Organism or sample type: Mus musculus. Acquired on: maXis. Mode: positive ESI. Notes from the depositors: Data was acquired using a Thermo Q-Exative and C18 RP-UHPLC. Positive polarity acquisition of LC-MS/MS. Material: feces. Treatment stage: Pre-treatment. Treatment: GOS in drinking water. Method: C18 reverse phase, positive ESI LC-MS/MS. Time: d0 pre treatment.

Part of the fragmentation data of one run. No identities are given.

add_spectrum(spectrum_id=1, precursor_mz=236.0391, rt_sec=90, m_z=[107.0491,128.0467,133.0558,144.0448,148.0702,161.0497,162.0543,163.0635,180.9192,198.9310,202.0216,205.0059,216.9426,220.0309], h=[31,21,27,45,23,52,100,27,46,21,24,24,34,32])

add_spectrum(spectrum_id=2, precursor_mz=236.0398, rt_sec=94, m_z=[116.0487,134.0597,144.0443,146.0587,162.0553,163.0581,174.0212,184.0085,199.9995,202.0170,206.0124,210.0418,220.0272,224.0213], h=[25,24,36,8,100,14,9,13,8,22,16,11,24,12])

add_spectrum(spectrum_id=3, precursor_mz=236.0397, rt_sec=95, m_z=[116.0494,134.0589,144.0435,162.0552,163.0601,172.0066,174.0229,184.0069,192.0328,200.0018,202.0168,206.0123,210.0414,220.0294], h=[19,11,32,100,13,12,9,9,14,8,19,15,10,18])

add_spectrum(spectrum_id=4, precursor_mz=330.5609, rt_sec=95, m_z=[144.0447,162.0552,163.0580,184.0067,202.0171,206.0124,220.0273,224.0224,238.0387,246.0073,254.0332,256.0482,264.0182,282.0282], h=[11,100,10,6,12,7,11,7,10,18,7,6,19,23])

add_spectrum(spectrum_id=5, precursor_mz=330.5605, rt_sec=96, m_z=[144.0443,162.0555,163.0584,202.0173,206.0123,210.0427,220.0279,224.0228,238.0388,246.0073,254.0335,256.0485,264.0174,282.0280], h=[11,100,12,16,7,7,12,7,10,17,6,6,20,21])

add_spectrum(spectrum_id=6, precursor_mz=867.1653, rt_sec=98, m_z=[264.0183,282.0290,453.0601,454.0631,455.0656,471.0713,472.0741], h=[4,7,100,22,4,26,6])

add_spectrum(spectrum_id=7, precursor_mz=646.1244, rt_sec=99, m_z=[162.0556,230.0433,383.0866,393.0641,394.0699,395.0800,411.0757,412.0808,437.0839,438.0833,439.0716,440.0750,441.0749,457.0832], h=[9,19,6,25,9,8,80,17,41,17,100,35,7,31])

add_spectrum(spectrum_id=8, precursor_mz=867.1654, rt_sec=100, m_z=[264.0180,282.0284,453.0603,454.0627,455.0632,471.0707,472.0742], h=[5,8,100,23,4,31,7])

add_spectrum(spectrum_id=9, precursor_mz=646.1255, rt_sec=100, m_z=[208.0614,230.0443,365.0707,393.0655,395.0764,411.0768,412.0749,413.0884,437.0820,438.0833,439.0716,440.0750,457.0797,458.0867], h=[9,12,7,31,7,80,10,7,43,12,100,35,29,11])

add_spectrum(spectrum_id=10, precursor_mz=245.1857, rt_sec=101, m_z=[116.0490,134.0599,144.0437,162.0553,163.0591,174.0224,202.0171,206.0126,210.0438,218.0129,220.0277,224.0229,236.0242,238.0390], h=[11,13,28,100,9,12,19,13,12,10,24,14,12,17])

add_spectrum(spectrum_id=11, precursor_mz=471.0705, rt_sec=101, m_z=[162.0553,188.0719,230.0414,262.0130,264.0146,282.0303,351.0422,379.0350,381.0535,395.0281,396.0324,397.0485,398.0536,423.0274], h=[93,65,60,100,86,50,38,40,47,47,27,81,31,63])

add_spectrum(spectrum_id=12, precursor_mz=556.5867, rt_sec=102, m_z=[162.0538,163.0582,190.0491,208.0593,230.0430,246.0034,252.0261,264.0191,273.0234,282.0291,348.0747,349.0111,359.0377,509.0174], h=[100,20,23,20,23,22,13,21,60,33,13,15,13,13])

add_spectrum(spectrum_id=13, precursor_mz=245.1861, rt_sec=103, m_z=[134.0604,144.0442,162.0556,163.0572,174.0226,184.0081,202.0177,206.0121,210.0433,218.0124,220.0279,224.0232,236.0216,238.0398], h=[16,32,100,11,12,9,19,13,11,10,27,15,14,15])

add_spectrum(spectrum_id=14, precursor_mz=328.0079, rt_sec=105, m_z=[134.0603,144.0443,162.0550,163.0578,199.9996,202.0181,206.0106,210.0445,220.0287,238.0349,246.0096,264.0166,282.0299,300.0115], h=[8,9,100,14,9,12,12,10,11,15,10,23,20,8])

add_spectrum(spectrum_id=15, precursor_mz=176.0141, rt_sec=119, m_z=[78.9851,92.9030,104.0511,106.9934,116.0309,120.9521,122.9519,134.9420,138.9548,140.9589,152.9545,156.9632,163.0822,170.9729], h=[23,23,43,36,27,60,38,28,45,38,49,100,23,23])

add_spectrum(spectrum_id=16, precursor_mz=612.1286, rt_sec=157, m_z=[136.0748,146.0590,230.0123,247.0839,248.0246,266.0337,267.0350,327.1988,367.1148,399.2111,421.0692,422.0714,439.0816,462.1020], h=[13,19,55,12,70,80,19,12,13,13,100,38,27,11])

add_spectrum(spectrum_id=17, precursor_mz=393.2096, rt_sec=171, m_z=[104.0527,110.0707,116.0686,129.1004,136.0753,155.1166,159.0934,183.0439,253.1238,287.1591,288.0761,317.1734,391.1996,393.2086], h=[8,10,9,15,12,9,8,9,12,9,9,8,8,100])

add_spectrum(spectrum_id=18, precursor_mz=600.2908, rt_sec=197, m_z=[147.0439,150.0906,180.1014,198.1135,204.1031,205.1059,273.1606,275.1770,370.2110,400.2267,418.2300,436.2490,516.2480,546.2607], h=[100,42,45,39,75,31,38,45,43,56,38,33,54,41])

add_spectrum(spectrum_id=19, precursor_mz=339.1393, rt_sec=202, m_z=[120.0786,154.0144,171.0782,172.0269,187.0749,190.0386,206.0471,208.0516,225.0872,228.1017,245.1021,254.1117,283.1000,319.0972], h=[78,92,45,100,54,49,45,51,40,42,84,41,39,66])

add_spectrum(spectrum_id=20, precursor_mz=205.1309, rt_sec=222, m_z=[107.0481,162.0354,165.0691,166.0461,171.0371,173.0352,178.0787,179.0855,180.0450,182.0754,184.9912,185.0377,185.9984,203.0016], h=[98,59,53,58,100,44,45,55,64,40,49,41,48,44])

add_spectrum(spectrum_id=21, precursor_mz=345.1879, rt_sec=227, m_z=[228.0497,273.1676,274.1708,345.1870], h=[4,100,13,60])

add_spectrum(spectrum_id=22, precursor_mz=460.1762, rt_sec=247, m_z=[116.0706,117.0359,145.0287,146.0325,177.0545,178.0560,240.0750,248.1268,249.0830,287.1379,337.1057,448.1559,449.1662,460.1769], h=[6,5,26,6,100,6,7,19,7,6,7,20,7,19])

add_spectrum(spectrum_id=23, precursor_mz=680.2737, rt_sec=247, m_z=[145.0272,177.0544,178.0578,248.1297,460.1748,460.6762,461.1785,463.1812,464.1852,479.1444,482.1394,497.1568,515.1692], h=[5,29,5,13,100,55,12,17,11,5,6,6,5])

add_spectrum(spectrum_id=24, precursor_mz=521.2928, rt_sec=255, m_z=[120.0795,133.1015,137.0647,161.0954,222.0237,225.1567,449.2735,450.2758,451.2759,503.2891,519.2900,519.3580,519.3678,521.2912], h=[8,5,5,4,5,4,59,15,7,4,5,6,7,100])

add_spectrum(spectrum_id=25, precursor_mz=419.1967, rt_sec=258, m_z=[109.0635,133.0166,191.0581,231.0911,247.0833,249.1012,289.1302,305.1329,307.1428,345.1867,347.1722,348.1718,417.2095,419.1952], h=[26,39,52,55,39,86,43,27,49,30,90,30,36,100])

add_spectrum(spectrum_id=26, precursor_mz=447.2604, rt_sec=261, m_z=[110.0701,177.0562,223.1338,287.1560,375.2350,376.2407,447.2573], h=[6,4,7,5,100,17,78])

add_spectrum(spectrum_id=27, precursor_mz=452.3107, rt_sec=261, m_z=[110.0719,111.0783,117.0342,142.9380,147.1146,156.0756,177.0563,220.0948,247.0837,254.0695,351.1803,373.1420,406.3084,452.3063], h=[68,30,20,30,25,48,74,20,22,26,20,25,27,100])

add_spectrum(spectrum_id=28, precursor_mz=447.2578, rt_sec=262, m_z=[177.0549,375.2353,376.2367,377.2371,445.2575,447.2571], h=[6,100,24,6,4,62])

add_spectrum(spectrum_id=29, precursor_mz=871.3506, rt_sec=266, m_z=[177.0541,213.1218,251.1597,265.1558,337.2426,370.1515,383.1740,435.1769,566.2133,580.1677,868.3595,869.3273,869.3916,871.3517], h=[4,3,2,2,2,2,3,2,3,2,2,2,2,100])

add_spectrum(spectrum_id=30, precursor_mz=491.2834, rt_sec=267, m_z=[121.0281,351.1823,352.1935,367.1299,369.1935,419.2622,420.2645,421.2646,433.2766,475.3160,491.2820], h=[4,6,4,5,5,80,19,5,3,3,100])

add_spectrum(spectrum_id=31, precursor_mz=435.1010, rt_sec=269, m_z=[145.0996,149.1317,188.0335,188.0753,228.0476,229.0546,230.0589,231.0540,240.1020,247.0851,336.0755,373.1073,433.2415,435.1042], h=[7,4,13,5,62,100,12,7,5,5,5,5,5,9])

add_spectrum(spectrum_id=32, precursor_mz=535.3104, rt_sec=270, m_z=[116.0705,147.0394,148.0042,219.0774,291.2021,463.2867,464.2923,465.2519,465.2864,477.3029,484.2451,533.3411,533.3803,535.3086], h=[6,5,10,5,5,78,18,6,5,5,5,13,9,100])

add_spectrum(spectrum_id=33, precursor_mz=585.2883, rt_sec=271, m_z=[120.0808,162.0548,182.0839,210.0768,263.1411,295.1667,296.1646,297.1791,323.1602,442.2244,443.1880,444.1886,445.2292,543.1848], h=[19,14,28,21,17,100,15,14,56,15,24,16,12,12])

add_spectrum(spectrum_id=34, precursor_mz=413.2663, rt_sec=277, m_z=[126.0896,131.0857,136.1246,151.1177,164.0866,175.1482,184.0971,244.1212,255.2085,268.1023,322.0233,411.1976,411.2411,413.2637], h=[10,8,8,8,8,8,8,9,9,11,8,8,14,100])

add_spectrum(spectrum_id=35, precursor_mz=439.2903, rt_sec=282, m_z=[103.0749,131.0697,135.1176,145.0285,149.0599,163.1152,173.1334,177.0552,203.1095,235.1333,308.0705,325.1068,326.1072,395.2805], h=[19,22,17,50,22,19,21,100,18,18,18,32,19,22])

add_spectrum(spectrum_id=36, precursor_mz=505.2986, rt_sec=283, m_z=[137.0553,355.2634,356.2621,373.2814,433.2778,434.2794,435.2838,502.2991,505.2977], h=[3,5,4,4,82,31,5,3,100])

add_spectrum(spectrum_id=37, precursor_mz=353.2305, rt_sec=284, m_z=[95.0847,110.0576,117.0688,133.1009,145.1020,147.0801,157.1003,161.1344,183.1175,186.0970,225.1607,229.0725,294.2412,353.2277], h=[21,14,16,13,20,16,15,23,14,13,14,18,13,100])

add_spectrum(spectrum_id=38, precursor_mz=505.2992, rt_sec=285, m_z=[116.0683,120.0783,145.0299,157.1011,171.1232,184.0764,423.0551,433.2770,434.2791,435.2838,447.2965,503.2783,505.2989], h=[6,5,4,8,4,5,4,100,22,5,4,5,100])

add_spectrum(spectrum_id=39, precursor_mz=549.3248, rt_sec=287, m_z=[131.0493,175.1189,177.0542,184.0736,213.1622,465.3018,477.3042,478.3083,479.3103,489.3118,491.3257,511.3319,547.3835,549.3253], h=[3,5,4,4,4,3,54,17,5,3,3,3,28,100])

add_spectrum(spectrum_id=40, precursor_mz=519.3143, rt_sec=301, m_z=[447.2927,448.2954,449.2963,519.3136], h=[66,19,3,100])

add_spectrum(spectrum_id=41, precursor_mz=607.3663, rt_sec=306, m_z=[116.0673,289.1525,301.1575,347.1701,413.2740,429.2503,438.2733,467.2485,480.2472,535.3472,536.3509,537.3589,605.3594,607.3661], h=[4,5,4,4,7,4,4,4,4,35,13,8,4,100])

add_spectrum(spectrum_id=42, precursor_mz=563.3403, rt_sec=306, m_z=[116.0681,147.1156,349.1727,363.8881,429.2209,445.2350,447.2373,491.3219,492.3189,505.3408,519.2656,560.3470,561.3399,563.3373], h=[6,5,4,5,5,4,4,32,8,4,5,5,7,100])

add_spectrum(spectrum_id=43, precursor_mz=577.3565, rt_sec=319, m_z=[116.0705,176.1076,188.1456,245.1655,263.1413,289.1917,290.1957,317.1884,505.3354,506.3387,507.3419,577.3561], h=[2,3,2,3,3,11,2,3,50,13,2,100])

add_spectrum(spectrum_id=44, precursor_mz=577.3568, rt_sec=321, m_z=[289.1908,505.3355,506.3381,507.3403,577.3567], h=[3,49,13,3,100])

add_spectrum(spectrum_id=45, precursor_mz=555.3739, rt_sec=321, m_z=[79.0594,103.0775,105.0671,117.0876,131.0700,194.1210,221.1522,355.2652,357.2732,455.3136,456.3146,457.3138,467.2650,513.3520], h=[13,35,17,20,100,13,15,14,13,83,29,17,23,14])

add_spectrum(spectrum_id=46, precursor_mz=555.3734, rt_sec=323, m_z=[103.0760,120.0839,131.0695,142.9389,177.0544,265.1499,277.0872,355.2630,393.2633,455.3146,456.3146,499.2494,513.3553,515.3546], h=[57,25,100,30,23,21,58,22,22,70,36,26,65,20])

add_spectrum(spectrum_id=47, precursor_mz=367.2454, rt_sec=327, m_z=[148.1112,188.1176,210.0909,221.1447,225.1745,241.1944,290.1545,328.8907,334.3102,336.8919,354.0687,365.2228,365.2556,367.2453], h=[12,11,17,11,11,26,11,11,21,11,13,12,18,100])

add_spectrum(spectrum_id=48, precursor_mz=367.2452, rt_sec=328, m_z=[95.0848,108.0549,109.0284,111.0805,131.0802,137.9328,143.0838,147.1284,167.1001,173.1309,229.0785,257.1049,365.2726,367.2460], h=[18,11,12,11,16,13,11,11,12,17,16,16,21,100])

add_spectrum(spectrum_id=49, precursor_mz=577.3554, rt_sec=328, m_z=[142.9383,169.1157,317.1885,392.2236,483.2729,496.3443,503.3179,504.3201,505.3340,506.3396,507.3363,519.3110,575.3400,577.3548], h=[7,4,4,4,4,4,6,6,53,15,7,4,23,100])

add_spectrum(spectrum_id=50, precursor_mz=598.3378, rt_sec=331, m_z=[146.0600,162.0548,163.0579,190.0501,191.0558,208.0601,355.2610,457.2498], h=[12,100,9,41,6,45,10,6])

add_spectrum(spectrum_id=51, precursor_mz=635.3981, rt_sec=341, m_z=[246.0368,337.2344,505.3327,563.3773,564.3791,565.3833,635.3985], h=[2,2,1,25,10,2,100])

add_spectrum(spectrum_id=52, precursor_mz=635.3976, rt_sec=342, m_z=[413.2682,563.3763,564.3787,565.3829,635.3979], h=[2,26,7,3,100])

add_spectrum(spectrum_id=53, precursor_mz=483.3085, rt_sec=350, m_z=[149.0990,209.1141,317.1795,335.1818,429.2329,433.2776,435.2480,436.2424,445.2105,445.2894,460.2033,478.2116,481.2912,483.3063], h=[7,10,5,8,5,6,7,5,5,15,10,8,8,100])

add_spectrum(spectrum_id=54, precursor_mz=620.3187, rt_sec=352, m_z=[230.0427,231.0443,355.2619,393.9702,413.2656,414.2694,431.2774,475.9965,477.9877,540.0060,558.0165,620.3174], h=[100,23,7,5,31,11,5,12,8,13,6,66])

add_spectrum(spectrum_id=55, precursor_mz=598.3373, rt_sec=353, m_z=[146.0600,162.0552,163.0583,190.0500,191.0517,208.0608,209.0644,245.1533,337.2479,355.2629,356.2662], h=[14,100,12,57,10,72,11,5,4,54,15])

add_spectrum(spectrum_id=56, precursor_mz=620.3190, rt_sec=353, m_z=[230.0427,231.0454,413.2643,414.2708,477.9877,540.0058,620.3179], h=[100,12,29,7,5,8,48])

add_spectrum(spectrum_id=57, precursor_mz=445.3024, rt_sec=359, m_z=[121.1011,123.1170,151.0734,161.1317,175.1255,180.0789,191.1087,192.1095,241.1949,247.1404,285.2188,306.2780,379.1776,445.3018], h=[7,7,8,9,7,6,11,6,6,7,7,15,11,100])

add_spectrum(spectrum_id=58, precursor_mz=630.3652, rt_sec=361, m_z=[116.0728,144.0830,175.0880,227.1562,228.1588,261.1399,262.1429,289.1323,374.2216,375.2260,402.2183,403.2226,515.3011,516.3041], h=[10,9,9,74,13,75,23,15,100,35,38,19,12,16])

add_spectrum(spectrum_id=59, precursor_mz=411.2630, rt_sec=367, m_z=[109.1007,119.0840,121.0978,133.0998,135.1168,147.1183,161.1335,163.1480,185.1303,201.1640,211.1442,227.1796,357.2786,358.2807], h=[46,77,79,71,56,71,95,63,48,54,45,50,100,60])

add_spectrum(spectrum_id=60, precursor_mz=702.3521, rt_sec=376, m_z=[184.0788,281.0984,309.1891,335.1326,357.2733,363.1294,434.1676,464.1770,480.1503,498.1587,539.3179,540.3207,672.3438,702.3598], h=[4,5,4,10,7,4,4,5,4,9,10,4,4,100])

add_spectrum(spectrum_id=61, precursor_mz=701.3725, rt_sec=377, m_z=[107.0489,116.0739,217.1545,275.2026,293.2121,335.1245,338.3170,355.2599,447.2166,451.1630,459.5340,539.3226,644.0113,701.3715], h=[10,11,10,13,20,11,12,17,11,14,11,15,13,100])

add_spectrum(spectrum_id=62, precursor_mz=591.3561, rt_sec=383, m_z=[121.1031,149.0248,188.1429,199.1467,222.1271,277.0946,319.2373,335.2112,336.2210,355.2629,357.2105,363.2081,364.2241,467.8079], h=[16,12,32,17,79,16,17,100,15,55,13,42,16,14])

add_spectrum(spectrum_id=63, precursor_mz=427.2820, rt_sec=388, m_z=[95.0821,119.0851,145.0993,157.1011,159.1164,161.1031,161.1318,175.1080,175.1446,185.1342,303.2275,411.3232,425.2719,427.2810], h=[12,11,9,9,9,10,10,10,11,10,9,14,12,100])

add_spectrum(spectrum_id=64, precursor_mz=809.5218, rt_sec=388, m_z=[93.0698,131.0698,209.1126,293.0811,367.1795,473.3322,505.1811,572.0750,670.7643,737.4991,738.5010,739.5079,805.9850,809.5229], h=[2,2,2,2,2,2,2,2,2,11,3,3,2,100])

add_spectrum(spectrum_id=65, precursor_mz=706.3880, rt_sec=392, m_z=[95.0828,104.1050,147.1380,292.9143,319.9966,402.6980,459.2435,483.2838,496.4525,518.2624,518.3256,593.2875,704.4175,706.3874], h=[7,15,6,6,6,5,6,6,6,5,7,6,9,100])

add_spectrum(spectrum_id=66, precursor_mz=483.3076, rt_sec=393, m_z=[106.0658,121.0237,133.0366,214.9306,223.0705,249.0469,283.9005,325.0948,333.2376,339.2973,435.4726,481.2895,481.3328,483.3062], h=[8,8,7,8,8,7,7,7,19,9,7,7,17,100])

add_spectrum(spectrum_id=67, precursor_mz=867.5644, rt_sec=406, m_z=[131.0727,397.2271,397.2552,424.2906,465.2920,466.2920,467.2448,685.3700,735.1747,759.2195,795.5422,796.5609,797.5889,867.5634], h=[1,2,1,1,3,2,2,1,1,1,3,2,2,100])

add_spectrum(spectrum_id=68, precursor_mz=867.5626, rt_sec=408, m_z=[158.1093,210.9708,271.1838,315.1855,332.1436,337.2012,405.2471,465.2967,467.3063,614.9630,795.5488,796.5475,864.4843,867.5634], h=[2,1,2,2,2,2,1,3,2,2,6,2,2,100])

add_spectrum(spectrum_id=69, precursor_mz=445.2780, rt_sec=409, m_z=[151.0728,153.1273,159.1171,189.1299,199.1505,215.1784,288.1501,331.2223,347.1269,408.2649,409.2627,409.3232,425.4133,445.2751], h=[21,19,28,20,24,20,20,20,29,21,22,21,20,100])

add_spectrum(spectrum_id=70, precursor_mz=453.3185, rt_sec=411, m_z=[115.0357,119.0817,133.1023,137.0575,315.1925,318.2103,329.1433,337.2084,338.2110,340.8553,359.2344,361.2683,451.2928,453.3181], h=[10,4,4,3,4,4,4,3,3,3,3,8,3,100])

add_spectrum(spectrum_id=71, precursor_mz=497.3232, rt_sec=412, m_z=[97.1055,124.0401,125.0442,152.0590,152.9945,184.0721,313.1981,340.2206,345.2035,355.2535,388.1158,391.9516,495.3095,497.3229], h=[4,4,2,3,3,6,2,3,3,3,3,2,9,100])

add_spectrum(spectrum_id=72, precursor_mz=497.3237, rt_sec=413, m_z=[135.1129,180.9626,184.0690,214.1300,239.1367,284.0982,321.1177,355.2051,361.2232,418.6668,457.3245,475.0334,495.3053,497.3225], h=[9,6,12,6,6,5,6,6,6,7,6,6,8,100])

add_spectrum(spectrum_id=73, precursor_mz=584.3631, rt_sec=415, m_z=[107.0468,127.1217,172.0706,259.1363,314.8330,450.8267,542.2855,547.8595,548.3539,548.8530,549.3514,549.8506,582.3303,584.3599], h=[6,7,7,9,6,7,6,6,67,20,14,8,7,100])

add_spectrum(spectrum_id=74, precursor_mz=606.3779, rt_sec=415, m_z=[111.0784,131.0653,135.1153,140.0492,261.1274,313.2301,335.1243,372.9965,478.2497,570.3667,570.8651,571.3664,571.8614,606.3765], h=[11,16,8,8,9,7,18,8,7,49,56,33,8,100])

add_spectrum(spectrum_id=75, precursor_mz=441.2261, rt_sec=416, m_z=[85.0680,101.0971,133.1024,147.1200,150.0905,151.0900,159.1285,177.0964,189.1266,191.1070,215.1786,281.1389,364.2487,441.2218], h=[19,19,23,19,28,22,20,17,23,23,21,19,17,100])

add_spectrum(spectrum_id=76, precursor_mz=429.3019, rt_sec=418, m_z=[94.0920,135.1190,137.0624,149.0988,163.0840,187.1487,195.0807,217.2006,233.1154,243.2092,313.1700,343.1863,393.1928,429.3032], h=[3,6,5,3,4,4,3,3,4,3,3,4,4,100])

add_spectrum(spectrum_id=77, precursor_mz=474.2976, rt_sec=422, m_z=[123.0794,163.1457,193.0200,263.1292,279.0547,281.1505,297.0653,301.1376,315.0805,353.1985,355.1251,438.2874,438.7862,474.2962], h=[8,8,8,10,15,10,12,15,10,13,8,34,31,100])

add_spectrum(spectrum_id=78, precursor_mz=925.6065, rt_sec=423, m_z=[131.0704,224.8614,301.1432,319.2231,353.1941,444.7264,611.3986,632.4337,633.4282,647.4945,702.3512,853.5839,922.0005,925.6032], h=[4,3,7,6,7,4,4,4,5,3,3,5,4,100])

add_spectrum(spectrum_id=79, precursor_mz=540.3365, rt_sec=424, m_z=[103.0371,236.0447,300.8951,301.1395,302.1465,304.0378,332.9591,367.1718,493.3299,497.3542,504.3250,504.8222,507.4989,540.3362], h=[12,11,11,25,14,12,11,15,13,12,16,17,11,100])

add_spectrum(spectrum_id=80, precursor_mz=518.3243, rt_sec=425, m_z=[109.1030,162.1341,171.0965,176.9946,184.0767,195.0069,270.1569,274.1612,349.8843,483.3144,489.2817,489.3201,516.3284,518.3253], h=[13,13,13,19,15,13,13,12,13,12,16,14,14,100])

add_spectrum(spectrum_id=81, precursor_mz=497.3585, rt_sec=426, m_z=[83.0830,135.1153,184.0701,289.1443,301.1391,352.8674,388.2142,413.2297,431.2488,435.2449,455.3510,468.3136,495.3079,497.3610], h=[15,19,16,13,22,15,12,21,19,12,13,20,98,100])

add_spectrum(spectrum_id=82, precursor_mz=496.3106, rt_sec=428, m_z=[58.9358,98.9840,104.1075,116.0731,145.1003,155.0084,169.1028,209.9990,233.1494,321.2177,374.8493,431.2547,467.3012,496.3106], h=[8,8,8,8,10,12,12,7,7,8,8,10,10,100])

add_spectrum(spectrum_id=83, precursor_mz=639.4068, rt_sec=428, m_z=[231.1200,231.1895,284.1109,357.2350,526.7601,600.3934,600.8976,601.4048,606.3892,635.8983,636.3947,636.8947,637.4063,639.4076], h=[4,4,4,4,4,6,6,6,5,17,20,12,7,100])

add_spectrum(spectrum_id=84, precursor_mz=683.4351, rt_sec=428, m_z=[133.0872,175.1377,263.0518,339.1218,345.2592,402.1638,432.8344,493.7986,598.1558,632.5187,636.8759,679.9380,681.4703,683.4330], h=[8,6,5,5,5,5,6,5,7,5,6,11,7,100])

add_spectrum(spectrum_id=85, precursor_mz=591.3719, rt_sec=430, m_z=[95.0886,275.1430,299.1633,301.1385,313.2153,385.2195,492.9639,497.8239,533.6641,550.6779,555.3591,555.8610,556.3640,591.3718], h=[6,5,6,16,11,6,6,5,11,6,44,32,19,100])

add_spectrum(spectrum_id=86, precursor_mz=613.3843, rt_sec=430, m_z=[131.0731,194.1014,319.2210,335.1202,400.8452,429.2847,531.3737,577.3721,577.8737,578.3723,578.8885,611.3205,611.3606,613.3862], h=[8,7,9,8,7,7,7,37,17,21,23,7,7,100])

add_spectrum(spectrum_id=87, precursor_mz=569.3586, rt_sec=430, m_z=[147.0439,187.1630,212.0232,223.1300,301.1365,301.2127,420.2343,447.2836,486.1024,533.3445,533.8488,534.3488,566.3882,569.3563], h=[6,5,7,6,12,5,6,6,5,47,21,7,5,100])

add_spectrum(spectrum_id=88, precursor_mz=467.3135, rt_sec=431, m_z=[150.0654,225.8973,239.0630,276.8373,317.2456,318.2472,327.1931,371.2286,377.1660,381.2268,393.1935,441.3210,465.3080,467.3132], h=[1,1,1,1,15,3,1,2,2,1,2,1,2,100])

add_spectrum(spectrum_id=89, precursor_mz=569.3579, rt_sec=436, m_z=[103.0371,117.0890,131.0014,133.0412,158.9729,175.1498,249.1240,252.2446,301.1381,303.1443,455.3357,534.8435,540.3504,569.3557], h=[7,4,4,4,3,4,6,4,4,7,5,4,10,100])

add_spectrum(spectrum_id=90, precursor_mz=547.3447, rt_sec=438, m_z=[157.1212,184.0738,201.1692,254.2505,300.8818,317.1583,345.2314,346.2353,375.1990,475.4975,518.3329,545.2999,545.3516,547.3441], h=[9,20,7,6,6,7,10,7,9,6,14,6,8,100])

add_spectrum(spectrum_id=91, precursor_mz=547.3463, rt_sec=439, m_z=[104.1075,120.0874,137.1053,146.9814,184.0758,213.1741,321.2403,345.2396,505.4584,511.3283,511.8357,518.3452,518.8323,547.3430], h=[10,6,5,5,5,5,7,7,6,12,5,11,6,100])
